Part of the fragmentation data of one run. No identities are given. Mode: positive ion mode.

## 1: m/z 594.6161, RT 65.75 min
577.6146;49 | 576.6989;100 | 575.8531;4 | 559.6207;10 | 340.3662;8 | 326.3438;17 | 323.3522;4 | 312.3477;13 | 310.3366;5 | 298.3199;21 | 295.2968;7 | 284.2779;6 | 280.2962;3 | 267.2883;5

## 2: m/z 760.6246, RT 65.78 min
448.3544;3 | 397.3669;9 | 392.2919;3 | 369.3355;22 | 313.2733;21 | 184.0731;100 | 124.9996;3

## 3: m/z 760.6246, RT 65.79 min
742.7285;58 | 741.7764;10 | 724.7944;3 | 619.5862;11 | 449.0175;2 | 448.3403;100 | 420.3071;4 | 397.3682;11 | 393.0148;2 | 392.2842;89 | 369.3246;24 | 364.2621;34 | 313.2861;13 | 184.0616;42

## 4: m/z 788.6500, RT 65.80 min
648.6368;3 | 647.6319;25 | 476.3758;2 | 475.3729;2 | 397.3579;9 | 396.3546;13 | 395.3510;7 | 393.2952;2 | 315.2792;5 | 314.2765;12 | 313.2732;10 | 185.0766;4 | 184.0730;100 | 97.1007;3

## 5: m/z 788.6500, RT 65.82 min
770.7762;9 | 769.8085;3 | 648.3456;2 | 647.7119;100 | 603.6126;5 | 476.4349;10 | 475.4618;14 | 474.4526;6 | 397.4340;2 | 396.4174;4 | 394.3597;5 | 393.3692;10 | 392.3890;9 | 184.1088;9

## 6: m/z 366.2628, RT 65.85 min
349.3612;31 | 348.3271;100 | 339.3574;25 | 338.3825;7 | 323.3982;8 | 311.1620;10 | 310.3823;10 | 308.2755;17 | 307.0195;9 | 296.2556;9 | 288.1958;7 | 268.2593;16 | 212.1842;14 | 151.1670;10

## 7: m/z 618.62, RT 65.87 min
282.2787;16 | 278.2473;3 | 268.2631;6 | 264.2680;100 | 252.2683;12 | 250.2527;37 | 238.2528;4 | 109.1009;2 | 95.0850;2

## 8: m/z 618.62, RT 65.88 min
600.6334;100 | 599.8430;8 | 588.6143;16 | 354.3847;4 | 282.2923;5 | 264.2771;53 | 250.2562;21

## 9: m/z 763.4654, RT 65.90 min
746.5770;12 | 745.8668;24 | 744.7371;16 | 702.7795;4 | 622.6653;100 | 621.6741;32 | 578.5366;12 | 450.3252;4 | 449.3182;4 | 407.4111;46 | 393.2878;4 | 389.4093;17 | 321.9475;9 | 184.0370;26

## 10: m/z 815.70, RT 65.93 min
797.8706;37 | 796.8516;2 | 674.7074;73 | 673.7263;5 | 630.7081;13 | 477.4012;6 | 476.4210;10 | 475.4305;8 | 474.5215;2 | 185.1227;2 | 184.0596;100

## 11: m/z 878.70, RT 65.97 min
861.8282;5 | 860.8788;10 | 860.1069;4 | 843.8876;5 | 819.7206;5 | 818.8618;6 | 817.8901;3 | 737.7114;44 | 605.5153;11 | 592.5454;3 | 551.5718;2 | 184.0600;100

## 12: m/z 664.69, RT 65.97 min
646.6845;8 | 608.3938;20 | 552.3312;67 | 551.3270;16 | 496.2684;100 | 495.2646;39 | 440.2061;13 | 439.2031;9 | 365.3394;4 | 352.3933;8 | 337.3098;50 | 309.2782;43 | 123.1162;4 | 109.1011;4

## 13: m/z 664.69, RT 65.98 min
647.6697;17 | 646.7306;43 | 629.7351;5 | 628.8444;3 | 609.5637;3 | 608.4761;100 | 607.6243;15 | 606.8445;3 | 552.3756;11 | 551.4127;4 | 337.3515;11 | 309.3190;8

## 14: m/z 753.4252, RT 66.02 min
736.2715;56 | 734.8800;8 | 697.8011;5 | 696.7299;6 | 392.3229;3 | 379.4170;100 | 378.7553;9 | 362.0153;2 | 361.3935;38 | 340.0891;20

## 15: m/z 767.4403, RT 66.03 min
750.1664;40 | 748.8723;6 | 711.5466;6 | 626.5790;3 | 393.3602;100 | 375.3735;34 | 339.9894;16

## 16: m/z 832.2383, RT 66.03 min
415.0358;16 | 400.9838;9 | 359.0277;13 | 355.0693;64 | 341.0171;18 | 299.0611;22 | 285.0090;14 | 281.0505;32 | 239.0945;10 | 225.0426;12 | 221.0840;33 | 185.0765;16 | 184.0730;100 | 149.0446;20

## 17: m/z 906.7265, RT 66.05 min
889.9401;8 | 888.9841;16 | 888.1116;5 | 871.8776;10 | 871.1862;3 | 850.8512;3 | 847.7700;7 | 846.9068;4 | 765.7484;50 | 723.8132;4 | 615.6597;3 | 593.5419;3 | 592.5128;8 | 184.0360;100

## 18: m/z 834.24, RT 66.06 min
357.0670;47 | 356.0699;35 | 355.0693;68 | 341.0168;36 | 299.0611;63 | 285.0089;65 | 283.0479;34 | 282.0508;34 | 281.0506;89 | 266.9985;37 | 225.0426;46 | 221.0839;96 | 149.0446;100 | 147.0654;33

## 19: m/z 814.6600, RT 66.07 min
673.6470;28 | 629.5488;3 | 475.3729;2 | 423.3749;2 | 422.3700;2 | 341.2948;5 | 340.2918;11 | 339.2883;9 | 185.0764;7 | 184.0729;100 | 124.9995;2 | 111.1165;3 | 97.1007;4

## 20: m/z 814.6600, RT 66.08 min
796.7449;7 | 795.7762;4 | 673.6901;100 | 629.5770;10 | 476.4049;7 | 475.4141;14 | 474.4116;8 | 393.3359;2 | 392.3317;2 | 184.0533;8

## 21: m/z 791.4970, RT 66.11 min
775.2995;43 | 773.9393;5 | 651.6593;5 | 607.5897;22 | 606.7530;5 | 605.5887;2 | 436.4814;100 | 435.5096;36 | 434.8301;7 | 418.4246;48 | 417.4128;18 | 323.0472;7 | 322.0224;23 | 184.1329;3

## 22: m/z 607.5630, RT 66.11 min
590.7173;5 | 589.6958;13 | 588.6728;8 | 551.3849;9 | 323.3786;5 | 267.2751;100 | 249.2481;24 | 165.1691;6 | 137.1592;11

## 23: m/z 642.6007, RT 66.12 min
625.5433;33 | 624.6987;76 | 608.8052;9 | 607.6755;99 | 587.3999;8 | 586.4560;15 | 585.7211;6 | 511.7355;44 | 428.4247;19 | 427.5018;19 | 426.5152;7 | 372.4501;11 | 371.3970;15 | 341.2859;100

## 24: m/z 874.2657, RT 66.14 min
857.8285;6 | 856.9846;26 | 855.9341;37 | 837.9492;5 | 830.0549;5 | 817.8880;8 | 815.7582;13 | 814.8590;9 | 813.8903;11 | 799.9492;5 | 689.7303;100 | 688.8054;30 | 488.4725;10 | 184.1327;14

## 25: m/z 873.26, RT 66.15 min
856.0151;38 | 855.0750;91 | 840.9847;8 | 837.9678;9 | 837.0679;8 | 828.1628;9 | 817.9225;9 | 814.9808;18 | 813.9578;26 | 813.1341;14 | 688.8297;63 | 687.7518;100 | 599.7045;14 | 184.0550;42

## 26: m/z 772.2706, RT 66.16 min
369.1211;10 | 355.0695;10 | 299.0612;26 | 295.1025;25 | 281.0506;38 | 239.0945;29 | 225.0426;52 | 221.0840;100 | 209.0114;3 | 207.0320;19 | 184.0731;12 | 167.0551;5 | 149.0446;40 | 147.0654;14

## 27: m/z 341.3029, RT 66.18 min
326.1797;3 | 285.3294;100 | 267.2639;52 | 179.2175;4 | 137.1292;16 | 123.1406;23 | 111.1240;24 | 109.1260;27 | 97.1236;32 | 95.1176;38

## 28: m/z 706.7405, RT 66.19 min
706.7448;17 | 671.6672;3 | 648.7034;3 | 580.3614;19 | 579.3586;5 | 454.2210;9 | 453.2179;6 | 328.0773;2 | 327.0772;3 | 184.0728;100 | 123.1162;3

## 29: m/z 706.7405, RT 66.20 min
689.7640;100 | 688.8057;52 | 671.8291;14 | 659.8411;10 | 650.7421;6 | 649.8884;5 | 648.7436;10 | 643.8052;5 | 581.4521;9 | 580.4486;57 | 579.4691;16 | 454.3257;5 | 358.4363;6 | 184.0524;28

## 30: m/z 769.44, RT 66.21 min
752.6990;33 | 751.7859;100 | 750.7584;20 | 713.7274;14 | 711.8555;10 | 695.6487;8 | 628.6003;65 | 468.4556;10 | 395.3641;23 | 394.4106;12 | 393.4674;37 | 376.4008;12 | 342.0987;9 | 184.0806;8

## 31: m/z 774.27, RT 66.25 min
299.0606;23 | 295.1022;21 | 283.0475;15 | 281.0503;33 | 239.0943;31 | 227.0384;14 | 225.0424;56 | 223.0801;27 | 222.0844;28 | 221.0837;100 | 207.0316;21 | 184.0728;24 | 149.0444;51 | 147.0651;17

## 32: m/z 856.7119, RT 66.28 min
838.9176;5 | 715.7473;100 | 184.0756;67

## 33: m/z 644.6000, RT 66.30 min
626.6205;6 | 588.4492;5 | 280.2628;20 | 276.2674;6 | 264.2685;5 | 262.2523;100 | 256.2992;5 | 250.2526;11 | 150.0217;4 | 137.1325;2 | 123.1164;4 | 121.1004;2 | 109.1008;3 | 95.0848;3

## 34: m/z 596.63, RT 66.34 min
579.5784;100 | 578.6346;54 | 561.5964;36 | 543.6597;11 | 521.6071;13 | 340.3670;21 | 324.3422;23 | 297.2813;13 | 296.3001;37 | 295.3222;21 | 268.2323;29 | 267.2511;21 | 239.2940;10 | 201.1250;27

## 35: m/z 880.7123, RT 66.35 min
863.6438;3 | 862.7744;5 | 861.9119;3 | 821.6957;3 | 820.7361;2 | 739.6601;70 | 607.5861;4 | 598.4996;2 | 597.4347;3 | 592.4371;3 | 589.5106;2 | 511.5759;7 | 510.5660;15 | 184.0278;100

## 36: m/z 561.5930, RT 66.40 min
544.5237;12 | 543.5301;100 | 525.5146;8 | 519.6566;14 | 505.5230;6 | 503.5518;41 | 477.4840;15 | 435.4341;10 | 393.3774;7 | 351.4151;6 | 309.2733;6 | 193.2211;4 | 165.1654;9 | 123.0824;7

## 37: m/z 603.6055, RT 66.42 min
585.5974;32 | 183.1376;33 | 179.1791;25 | 165.1635;35 | 155.1064;22 | 151.1477;43 | 137.1322;81 | 135.1166;21 | 123.1165;89 | 121.1008;23 | 111.1164;42 | 109.1008;100 | 97.1007;51 | 95.0850;76

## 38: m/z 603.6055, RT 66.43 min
585.6248;100 | 567.6483;10 | 533.5240;8 | 519.5303;13 | 505.5077;10 | 477.4932;12 | 463.4717;13 | 449.4174;11 | 435.4494;13 | 421.3887;11 | 407.3907;10 | 393.4138;10 | 379.4156;9 | 365.3720;8

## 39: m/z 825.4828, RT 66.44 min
769.4933;18 | 713.4304;25 | 657.3697;3 | 643.3532;4 | 587.2913;6 | 185.0764;9 | 184.0729;100 | 125.0000;4

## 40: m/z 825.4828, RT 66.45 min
808.5055;100 | 807.8818;40 | 806.7396;6 | 769.5300;38 | 767.7300;3 | 766.6770;4 | 765.5050;3 | 713.5049;3 | 699.4109;7 | 451.4415;86 | 184.0233;8

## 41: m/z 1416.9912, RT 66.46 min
1399.9094;35 | 1399.0735;100 | 1384.9089;33 | 1382.2214;48 | 1356.3362;36 | 1052.9091;31 | 929.7081;30 | 907.9116;42 | 906.7898;26 | 833.7047;33 | 830.6855;41 | 809.7019;37 | 793.5946;31 | 789.8461;33

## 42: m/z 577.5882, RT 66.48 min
577.5964;87 | 560.6179;9 | 559.6235;100 | 558.7744;11 | 545.5793;6 | 541.6823;13 | 535.6235;6 | 527.5977;6 | 521.5770;4 | 519.5845;13 | 517.6143;4 | 493.5418;3 | 381.3640;3 | 265.1564;4

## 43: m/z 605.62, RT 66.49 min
605.6284;100 | 587.6096;12 | 265.2520;9 | 191.1793;9 | 149.1322;20 | 137.1322;12 | 135.1166;8 | 125.0959;11 | 123.1166;21 | 121.1008;9 | 111.1165;16 | 109.1008;33 | 97.1007;18 | 95.0850;18

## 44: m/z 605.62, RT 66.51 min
605.6188;100 | 588.6763;3 | 587.6415;81 | 586.7240;6 | 569.6020;23 | 549.5316;4 | 547.6357;6 | 529.6672;3 | 521.5229;3 | 492.5923;3 | 267.3003;3 | 265.3002;5 | 191.1374;4 | 149.1224;4

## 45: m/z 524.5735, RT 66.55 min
507.5915;52 | 506.7402;23 | 505.8273;3 | 370.3951;100 | 300.3472;5 | 296.3628;4 | 268.3135;5

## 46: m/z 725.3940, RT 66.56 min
708.4619;49 | 707.7906;53 | 706.9090;25 | 669.6794;20 | 668.9141;7 | 668.0006;8 | 594.8162;9 | 365.3037;11 | 364.3172;16 | 362.3281;3 | 351.3842;100 | 340.0054;24 | 248.2300;5 | 230.1076;4

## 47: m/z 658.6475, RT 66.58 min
641.4131;3 | 640.7028;100 | 628.7227;15 | 436.4815;2 | 394.4560;2 | 292.3117;2 | 282.3169;4 | 264.3009;55

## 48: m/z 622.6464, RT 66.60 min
605.7083;26 | 604.7449;79 | 603.8170;6 | 593.7457;9 | 587.8148;11 | 586.8284;4 | 562.7703;4 | 338.4121;30 | 328.4034;20 | 323.3857;100 | 310.3573;67 | 300.3600;10 | 282.3524;6 | 267.3091;35

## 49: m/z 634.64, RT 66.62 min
616.6349;12 | 369.3908;3 | 284.2848;8 | 283.2820;22 | 282.2787;15 | 268.2992;13 | 266.2746;33 | 265.2713;100 | 264.2680;73 | 254.2748;3 | 253.2717;12 | 252.2681;9

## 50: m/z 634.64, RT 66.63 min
617.3298;4 | 616.6586;100 | 615.8718;22 | 604.6479;14 | 603.6494;2 | 369.4113;3 | 283.3020;4 | 282.3214;3 | 268.3131;4 | 266.2740;14 | 265.2786;40

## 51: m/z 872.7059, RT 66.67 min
855.9457;3 | 854.9183;18 | 853.8431;5 | 837.9594;2 | 836.9739;2 | 814.8214;3 | 813.0005;2 | 687.6875;75 | 634.5290;4 | 616.5912;2 | 184.0685;100

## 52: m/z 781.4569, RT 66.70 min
764.3149;34 | 763.1665;5 | 725.6682;5 | 407.4323;100 | 389.4203;41 | 340.0210;16

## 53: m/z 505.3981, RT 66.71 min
488.5498;42 | 487.5577;100 | 435.4357;12 | 393.4167;13 | 379.3971;17 | 351.3522;11 | 337.4193;10 | 323.3655;10 | 236.2532;14 | 193.2119;14 | 151.1789;19 | 137.1144;12 | 123.1451;13 | 109.1202;10

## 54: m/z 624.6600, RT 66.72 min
624.6629;100 | 606.6542;2 | 357.3914;1 | 356.3884;18 | 352.3938;1 | 328.3571;1 | 324.3340;4 | 323.3306;3 | 301.3290;1 | 300.3257;17 | 296.3300;1 | 268.2713;3 | 267.2679;3 | 97.1008;1

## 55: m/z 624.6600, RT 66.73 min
607.8064;15 | 606.7319;87 | 605.7594;33 | 357.4128;27 | 328.4088;20 | 323.4021;100 | 268.3251;56 | 267.3337;61

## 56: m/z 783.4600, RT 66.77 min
766.5743;42 | 765.8820;37 | 764.9272;8 | 764.2179;4 | 726.6588;2 | 723.5284;3 | 409.4583;82 | 408.4707;63 | 407.3922;100 | 391.4728;33 | 389.4080;38 | 342.0390;16 | 341.0159;6 | 340.0670;14

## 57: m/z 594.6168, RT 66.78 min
577.6790;31 | 576.7369;47 | 562.6058;7 | 559.6628;8 | 534.6439;8 | 481.5752;4 | 480.6977;4 | 356.4412;13 | 328.3955;19 | 323.3781;57 | 295.3310;100 | 272.3342;6 | 267.2996;96 | 239.2807;47

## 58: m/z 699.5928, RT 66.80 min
681.6042;53 | 680.7565;5 | 447.2902;5 | 429.2808;100 | 385.3689;3 | 375.2465;17 | 357.2827;49 | 269.2418;6

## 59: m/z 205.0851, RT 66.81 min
205.0861;88 | 188.0984;54 | 169.0872;58 | 149.1335;100 | 142.0241;64 | 135.1165;90 | 135.0808;84 | 116.9898;44 | 116.9847;46 | 102.0963;50 | 99.1090;45

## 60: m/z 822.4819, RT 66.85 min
805.8298;20 | 804.7091;57 | 787.9326;22 | 681.7285;16 | 637.5984;11 | 633.8163;22 | 605.6857;74 | 577.6744;43 | 549.5587;62 | 523.4754;22 | 521.4469;39 | 495.4727;62 | 467.4484;29 | 184.0901;100

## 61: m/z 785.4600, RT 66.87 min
768.4301;63 | 767.7917;69 | 766.9158;25 | 411.4788;22 | 410.4844;21 | 409.4563;100 | 408.4553;57 | 407.4015;32 | 393.4486;7 | 391.4014;35 | 390.4356;25 | 343.0165;8 | 341.9722;13 | 184.0741;11

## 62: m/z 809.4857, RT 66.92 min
801.9594;3 | 753.5905;6 | 697.5303;6 | 649.4865;4 | 403.2021;4 | 375.1700;5 | 363.1740;9 | 344.1848;3 | 232.1349;3 | 186.0783;6 | 185.0759;15 | 184.0728;100 | 123.1168;3 | 109.1013;3

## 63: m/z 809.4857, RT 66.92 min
792.7073;38 | 791.8193;100 | 790.7986;40 | 753.7191;77 | 752.9410;22 | 749.8064;12 | 697.6250;13 | 668.7654;58 | 667.7218;55 | 655.7004;14 | 475.2219;18 | 419.1136;29 | 363.2220;13 | 184.0470;35

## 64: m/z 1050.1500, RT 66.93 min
527.5850;7 | 526.5818;58 | 525.5787;100 | 524.5754;50 | 508.5716;4 | 507.5684;6 | 506.5650;4 | 298.3373;2 | 297.3340;11 | 296.3306;13 | 269.3029;10 | 268.2994;13

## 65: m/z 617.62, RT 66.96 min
599.6110;60 | 197.1531;35 | 183.1374;38 | 169.1221;36 | 165.1633;44 | 155.1063;56 | 151.1477;68 | 137.1322;81 | 123.1165;100 | 113.0592;71 | 111.1164;46 | 109.1007;97 | 97.1006;46 | 95.0850;55

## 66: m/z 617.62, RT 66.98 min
599.6724;100 | 581.6397;10 | 533.5070;9 | 477.4661;11 | 463.4623;10 | 449.5092;11 | 421.3891;9 | 393.3778;11 | 365.3639;11 | 351.3649;12 | 337.3411;9 | 323.2740;11 | 309.2613;12 | 281.2435;11

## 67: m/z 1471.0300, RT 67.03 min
1453.3647;77 | 1413.1266;51 | 1395.1173;66 | 1374.7836;100 | 1339.2745;50 | 1241.0950;46 | 1215.3323;63 | 1213.2795;60 | 947.9468;57 | 887.0123;51 | 836.6565;45 | 651.4132;45 | 530.8379;42 | 495.5084;54

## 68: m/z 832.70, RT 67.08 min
814.9077;8 | 691.7019;17 | 690.8302;3 | 524.5942;5 | 355.0364;4 | 186.0438;8 | 185.0421;24 | 184.0417;100

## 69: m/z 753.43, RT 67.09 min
736.4431;46 | 735.7914;39 | 734.9501;15 | 697.5850;22 | 696.6096;35 | 695.7838;8 | 612.6171;4 | 393.2855;7 | 392.2977;11 | 379.3328;100 | 365.3366;6 | 364.2350;6 | 361.3456;39 | 340.0225;21

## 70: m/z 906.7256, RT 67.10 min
889.9357;5 | 888.9667;18 | 887.9927;9 | 871.9531;10 | 871.2502;4 | 855.8688;7 | 853.9136;3 | 844.0944;3 | 765.7397;39 | 723.8516;4 | 620.6412;9 | 615.5982;7 | 577.5795;4 | 184.0656;100

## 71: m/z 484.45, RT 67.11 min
428.4691;100 | 427.4308;92

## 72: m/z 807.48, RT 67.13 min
433.4401;3 | 372.0486;2 | 371.0454;5 | 340.0039;10 | 186.0771;12 | 185.0765;25 | 184.0729;100

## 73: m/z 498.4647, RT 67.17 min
498.5675;100 | 497.9608;14

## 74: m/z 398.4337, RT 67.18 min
398.4343;75 | 380.4240;3 | 356.3872;4 | 354.4083;4 | 338.3769;18 | 328.3564;77 | 312.3619;9 | 311.3535;4 | 310.3460;100 | 296.3306;2 | 100.1116;2

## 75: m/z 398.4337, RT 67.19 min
380.4984;4 | 356.4149;2 | 354.4728;4 | 338.4440;16 | 328.4260;62 | 312.4127;6 | 311.3900;70 | 310.4359;100

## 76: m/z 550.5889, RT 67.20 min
550.5880;100 | 532.5806;6 | 531.5677;1 | 340.3569;1 | 326.3410;5 | 312.3252;1 | 300.3253;3 | 298.3095;7 | 297.3333;2 | 296.3304;10 | 294.3146;9 | 284.2941;18 | 270.2784;4 | 242.2474;8

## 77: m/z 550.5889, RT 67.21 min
533.6364;12 | 532.6445;39 | 531.7700;8 | 312.3659;9 | 300.3593;25 | 284.3331;100

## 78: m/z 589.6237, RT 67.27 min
589.6265;100 | 572.5367;4 | 571.5691;60 | 553.6412;3 | 551.6991;2 | 533.6448;2 | 531.5264;2 | 505.4203;2 | 379.3733;2 | 251.2228;2 | 193.1678;4 | 165.1826;2 | 151.1392;5 | 137.1295;2

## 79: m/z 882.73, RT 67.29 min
865.8642;3 | 864.8738;25 | 863.8812;15 | 846.9292;3 | 826.6010;7 | 824.9738;3 | 770.6755;3 | 769.8104;4 | 741.7305;46 | 600.5476;14 | 599.5502;16 | 591.6994;4 | 185.0478;5 | 184.0479;100

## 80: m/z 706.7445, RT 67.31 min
689.7400;100 | 688.7906;82 | 687.6529;3 | 674.8694;2 | 671.8238;8 | 670.7438;5 | 661.7808;7 | 650.7114;2 | 648.7904;6 | 646.7162;4 | 643.7519;5 | 423.4590;2 | 395.4178;2 | 184.0689;30

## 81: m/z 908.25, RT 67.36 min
891.2184;15 | 505.0880;8 | 431.0504;96 | 430.0754;60 | 429.0858;100 | 357.0284;34 | 356.0623;28 | 355.0179;55 | 343.0134;11 | 341.9821;12 | 340.9692;27 | 281.0222;12 | 267.0045;7 | 183.9950;9

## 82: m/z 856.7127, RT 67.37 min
838.9156;7 | 837.8933;4 | 715.7730;27 | 600.5967;2 | 599.5616;3 | 184.0627;100

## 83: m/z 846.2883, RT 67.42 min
369.1203;3 | 355.0692;4 | 299.0609;10 | 295.1024;9 | 281.0504;13 | 239.0943;12 | 225.0424;22 | 221.0838;38 | 207.0318;8 | 185.0765;4 | 184.0729;100 | 149.0444;15 | 147.0653;5 | 124.9993;3

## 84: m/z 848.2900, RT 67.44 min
299.0605;17 | 295.1017;16 | 281.0504;27 | 239.0942;23 | 226.0431;13 | 225.0424;48 | 223.0801;16 | 222.0834;21 | 221.0837;89 | 207.0317;20 | 185.0766;15 | 184.0728;100 | 149.0443;40 | 147.0653;12

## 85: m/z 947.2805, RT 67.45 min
929.9682;82 | 928.9988;100 | 912.0441;40 | 894.8763;18 | 893.8526;33 | 887.8055;23 | 886.9142;21 | 883.9467;22 | 876.0323;20 | 649.5214;40 | 614.6251;26 | 613.5727;57 | 600.5886;22 | 599.6049;38

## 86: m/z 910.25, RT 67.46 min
893.1211;36 | 891.8963;21 | 433.1089;43 | 432.0800;44 | 431.1234;100 | 430.1240;48 | 429.1400;40 | 359.0789;14 | 358.0870;13 | 357.0839;54 | 356.1138;17 | 355.1587;37 | 343.1022;18 | 341.0911;15

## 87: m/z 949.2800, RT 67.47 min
932.7139;27 | 931.9421;91 | 930.9888;100 | 913.9600;35 | 912.9861;16 | 896.8587;22 | 891.9842;15 | 889.7592;16 | 651.5576;35 | 649.4332;23 | 615.6411;23 | 614.5123;20 | 613.5889;41 | 601.7817;34

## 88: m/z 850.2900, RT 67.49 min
833.1115;100 | 832.0507;36 | 373.0968;25 | 372.0953;42 | 371.1042;94 | 370.1093;45 | 369.1032;50 | 297.0834;82 | 296.0641;49 | 295.0862;61 | 223.0306;48 | 222.0675;42 | 221.0454;80 | 184.0868;41

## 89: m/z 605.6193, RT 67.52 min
588.5859;11 | 587.6418;100 | 586.7717;12 | 575.7504;4 | 573.5839;8 | 569.6213;29 | 563.5994;4 | 555.6736;11 | 547.6182;23 | 531.6151;4 | 321.2726;4 | 265.2523;8 | 191.1383;8 | 151.1272;4

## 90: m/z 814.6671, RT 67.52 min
502.4006;11 | 476.3854;4 | 451.4132;25 | 423.3820;42 | 404.4235;6 | 395.3509;10 | 392.2918;7 | 341.3041;6 | 339.2884;25 | 313.2731;60 | 185.0765;9 | 184.0730;100 | 109.1008;5 | 95.0850;6

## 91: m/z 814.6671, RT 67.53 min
796.7426;38 | 796.0145;10 | 673.6450;11 | 629.5724;22 | 502.3929;100 | 476.3654;43 | 474.3697;10 | 451.4061;13 | 423.3549;19 | 420.3286;12 | 392.3093;50 | 364.2530;25 | 313.2879;9 | 184.0587;14

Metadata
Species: Homo sapiens
Acquired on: LTQ Orbitrap Velos
Study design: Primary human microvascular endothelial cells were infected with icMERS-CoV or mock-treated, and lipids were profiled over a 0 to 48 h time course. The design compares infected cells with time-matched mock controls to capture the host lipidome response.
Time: 0 h
Extract: MPLEx chloroform phase (lipids)
Material: primary human microvascular endothelial cells
Method: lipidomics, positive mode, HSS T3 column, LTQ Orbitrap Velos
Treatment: icMERS-CoV infection
Dataset: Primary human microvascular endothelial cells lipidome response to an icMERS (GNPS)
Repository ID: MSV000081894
